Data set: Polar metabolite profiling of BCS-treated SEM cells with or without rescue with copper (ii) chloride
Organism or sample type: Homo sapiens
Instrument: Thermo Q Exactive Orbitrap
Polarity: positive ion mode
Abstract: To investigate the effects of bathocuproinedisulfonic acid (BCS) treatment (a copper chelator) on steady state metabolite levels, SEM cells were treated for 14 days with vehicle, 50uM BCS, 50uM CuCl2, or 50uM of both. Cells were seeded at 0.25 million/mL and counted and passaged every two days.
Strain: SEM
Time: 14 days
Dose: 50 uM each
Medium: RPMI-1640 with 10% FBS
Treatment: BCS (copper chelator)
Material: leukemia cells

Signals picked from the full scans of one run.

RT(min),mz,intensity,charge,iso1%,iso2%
8.64,288.055,5.6e5,-,-,-
8.64,293.097,3.8e5,-,-,-
8.64,255.058,2.5e5,-,-,-
8.64,429.169,2.0e5,-,-,-
8.64,513.125,1.5e5,-,-,-
8.64,158.092,7.6e4,-,-,-
8.67,132.060,7.6e5,-,-,-
8.67,379.043,6.5e5,-,-,-
8.67,379.029,5.1e5,-,-,-
8.67,124.073,4.9e5,-,-,-
8.67,385.051,4.9e5,-,-,-
8.67,185.056,4.5e5,-,-,-
8.67,441.171,4.1e5,-,-,-
8.67,397.039,3.6e5,-,-,-
8.67,537.104,3.4e5,-,-,-
8.67,459.149,3.1e5,-,-,-
8.67,167.045,2.7e5,-,-,-
8.67,464.159,2.7e5,-,-,-
8.67,475.017,2.2e5,-,-,-
8.67,407.108,2.1e5,-,-,-
8.67,393.101,1.8e5,-,-,-
8.67,323.077,1.6e5,-,-,-
8.67,378.046,1.6e5,-,-,-
8.67,149.034,1.6e5,-,-,-
8.67,470.061,1.5e5,-,-,-
8.67,401.024,1.4e5,-,-,-
8.67,476.105,1.2e5,-,-,-
8.67,414.122,1.2e5,-,-,-
8.67,384.054,1.1e5,-,-,-
8.67,536.107,1.0e5,-,-,-
8.67,127.080,9.7e4,-,-,-
8.67,276.119,9.0e4,-,-,-
8.67,342.102,8.2e4,-,-,-
8.67,211.097,8.0e4,-,-,-
8.69,465.155,8.0e5,-,-,-
8.69,357.118,5.9e5,-,-,-
8.69,362.073,5.5e5,-,-,-
8.69,149.044,4.4e5,-,-,-
8.69,305.067,3.9e5,-,-,-
8.69,355.070,3.8e5,-,-,-
8.69,374.073,3.4e5,-,-,-
8.69,366.131,3.1e5,-,-,-
8.69,290.134,2.3e5,-,-,-
8.69,392.084,2.0e5,-,-,-
8.69,164.143,1.9e5,-,-,-
8.69,287.058,1.8e5,-,-,-
8.69,304.050,1.5e5,-,-,-
8.69,521.119,1.4e5,-,-,-
8.69,612.977,1.4e5,-,-,-
8.69,179.037,1.4e5,-,-,-
8.69,131.331,1.2e5,-,-,-
8.69,130.086,1.2e5,-,-,-
8.69,357.059,1.1e5,-,-,-
8.69,252.106,1.1e5,-,-,-
8.69,89.071,9.2e4,-,-,-
8.69,253.067,8.2e4,-,-,-
8.72,106.086,5.1e5,-,-,-
8.72,471.149,3.1e5,-,-,-
8.72,184.081,2.9e5,-,-,-
8.72,306.098,2.6e5,-,-,-
8.72,156.077,2.6e5,-,-,-
8.72,138.091,2.4e5,-,-,-
8.72,303.081,1.7e5,-,-,-
8.72,264.071,1.6e5,-,-,-
8.72,328.111,1.4e5,-,-,-
8.72,190.050,1.3e5,-,-,-
8.72,239.128,1.2e5,-,-,-
8.72,426.123,1.2e5,-,-,-
8.72,132.806,1.1e5,-,-,-
8.72,161.107,1.1e5,-,-,-
8.72,200.165,1.1e5,-,-,-
8.72,213.123,1.1e5,-,-,-
8.72,304.113,9.3e4,-,-,-
8.72,193.155,8.7e4,-,-,-
8.72,168.069,8.3e4,-,-,-
8.72,314.146,8.2e4,-,-,-
8.72,328.011,8.1e4,-,-,-
8.74,390.059,5.7e5,-,-,-
8.74,196.064,3.1e5,-,-,-
8.74,343.152,2.8e5,-,-,-
8.74,332.146,2.0e5,-,-,-
8.74,98.984,2.0e5,-,-,-
8.74,395.014,1.4e5,-,-,-
8.74,290.268,1.4e5,-,-,-
8.74,794.505,1.1e5,-,-,-
8.74,181.122,9.7e4,-,-,-
8.74,137.096,8.7e4,-,-,-
8.74,168.065,8.1e4,-,-,-
8.74,223.096,6.8e4,-,-,-
8.77,104.107,6.0e5,-,-,-
8.77,227.066,4.2e5,-,-,-
8.77,100.112,3.2e5,-,-,-
8.77,244.092,3.1e5,-,-,-
8.77,430.134,2.5e5,-,-,-
8.77,132.081,2.3e5,-,-,-
8.77,163.133,2.3e5,-,-,-
8.77,132.086,2.2e5,-,-,-
8.77,258.061,1.9e5,-,-,-
8.77,377.052,9.9e4,-,-,-
8.79,432.142,3.5e5,-,-,-
